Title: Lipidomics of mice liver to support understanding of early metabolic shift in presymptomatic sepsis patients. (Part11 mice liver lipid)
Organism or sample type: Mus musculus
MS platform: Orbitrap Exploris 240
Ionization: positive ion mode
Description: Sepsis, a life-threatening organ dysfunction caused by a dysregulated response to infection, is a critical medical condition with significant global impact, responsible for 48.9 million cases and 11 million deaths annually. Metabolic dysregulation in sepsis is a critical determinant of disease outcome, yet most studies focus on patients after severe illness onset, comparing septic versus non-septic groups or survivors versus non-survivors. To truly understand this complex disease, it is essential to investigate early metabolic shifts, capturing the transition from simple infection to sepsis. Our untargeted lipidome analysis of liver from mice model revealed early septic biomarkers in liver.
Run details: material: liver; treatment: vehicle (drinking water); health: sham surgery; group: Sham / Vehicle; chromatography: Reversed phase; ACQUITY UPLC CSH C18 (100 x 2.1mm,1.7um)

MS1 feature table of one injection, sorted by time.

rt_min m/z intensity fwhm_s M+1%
13.39 1087.250 4.4e5 5 78
13.39 822.641 4.2e5 4 57
13.39 653.512 3.7e5 3 -
13.39 762.563 3.6e5 8 -
13.39 1008.949 3.3e5 6 -
13.39 1050.154 3.0e5 3 -
13.39 1253.283 3.0e5 14 48
13.39 1271.187 2.9e5 5 -
13.39 778.578 2.8e5 4 -
13.39 648.557 2.6e5 3 -
13.39 788.476 2.5e5 8 -
13.39 733.980 2.5e5 6 -
13.39 1164.284 2.0e5 9 -
13.40 683.501 1.1e6 5 42
13.40 780.590 7.2e5 3 50
13.40 1190.316 6.4e5 6 99
13.40 1008.746 4.7e5 5 -
13.40 1020.556 4.6e5 4 -
13.40 1086.249 3.9e5 4 -
13.40 1020.357 3.9e5 6 -
13.40 800.672 3.6e5 5 -
13.40 1051.155 3.4e5 5 -
13.40 904.276 3.1e5 3 -
13.40 1256.929 3.0e5 4 -
13.40 1009.351 2.8e5 4 -
13.40 834.287 2.5e5 5 -
13.40 1270.938 2.5e5 7 87
13.41 804.591 1.7e6 5 43
13.41 744.206 7.6e5 4 -
13.41 745.208 6.1e5 5 72
13.41 742.413 4.2e5 2 -
13.41 704.619 3.4e5 3 -
13.41 1031.965 3.1e5 5 -
13.41 742.556 2.9e5 5 -
13.41 758.998 2.6e5 5 -
13.41 1032.567 2.4e5 5 -
13.41 826.571 2.3e5 3 -
13.41 939.501 2.1e5 5 -
13.41 785.421 2.0e5 4 -
13.42 924.270 8.5e5 3 78
13.42 1032.168 4.2e5 4 -
13.42 1043.574 3.6e5 6 -
13.42 1043.975 3.3e5 6 -
13.42 1032.368 3.2e5 5 -
13.42 872.818 3.0e5 5 -
13.42 882.325 2.9e5 6 84
13.42 750.707 2.5e5 5 -
13.42 853.302 2.5e5 6 -
13.42 1300.211 2.4e5 6 -
13.42 1285.950 2.0e5 6 -
13.42 644.598 1.9e5 3 -
13.42 739.886 1.7e5 5 -
13.44 1055.383 3.6e5 5 -
13.44 872.648 3.1e5 3 -
13.44 1055.585 3.1e5 6 -
13.44 1055.183 3.0e5 4 -
13.44 750.849 2.7e5 5 -
13.44 1067.194 2.5e5 5 -
13.44 1299.961 2.4e5 4 83
13.44 759.283 2.2e5 3 -
13.44 1314.721 2.2e5 5 -
13.44 758.855 1.9e5 6 -
13.44 891.832 1.5e5 3 165
13.44 882.156 1.5e5 3 145
13.45 1043.774 4.0e5 5 -
13.45 767.288 2.8e5 4 -
13.45 1078.800 2.8e5 5 -
13.45 866.663 2.6e5 4 -
13.45 1054.982 2.3e5 3 -
13.45 1079.002 2.3e5 5 -
13.45 767.147 2.2e5 5 -
13.45 892.335 2.2e5 5 -
13.45 910.238 2.2e5 4 -
13.45 872.985 2.1e5 6 -
13.45 350.892 2.0e5 12 -
13.45 258.098 1.6e5 11 -
13.45 1315.224 1.5e5 4 -
13.46 774.636 6.6e5 7 44
13.46 1066.792 3.6e5 5 -
13.46 1078.400 3.1e5 6 -
13.46 1055.785 2.6e5 5 -
13.46 901.839 2.6e5 5 90
13.46 1078.600 2.5e5 5 -
13.46 1328.980 2.5e5 3 -
13.46 1090.207 2.5e5 5 -
13.46 1329.231 2.4e5 3 -
13.46 1043.373 2.4e5 3 -
13.46 1067.393 2.3e5 4 -
13.46 849.273 2.3e5 6 -
13.46 1169.115 1.5e5 3 -
13.46 514.395 1.5e5 7 -
13.47 1090.409 3.3e5 5 -
13.47 1089.809 2.9e5 4 -
13.47 1090.008 2.7e5 7 -
13.47 848.271 2.5e5 6 -
13.47 1078.198 2.4e5 3 -
13.47 783.873 2.2e5 4 -
13.47 1113.225 2.1e5 5 -
13.47 767.431 2.0e5 5 -
13.47 1343.744 2.0e5 4 -
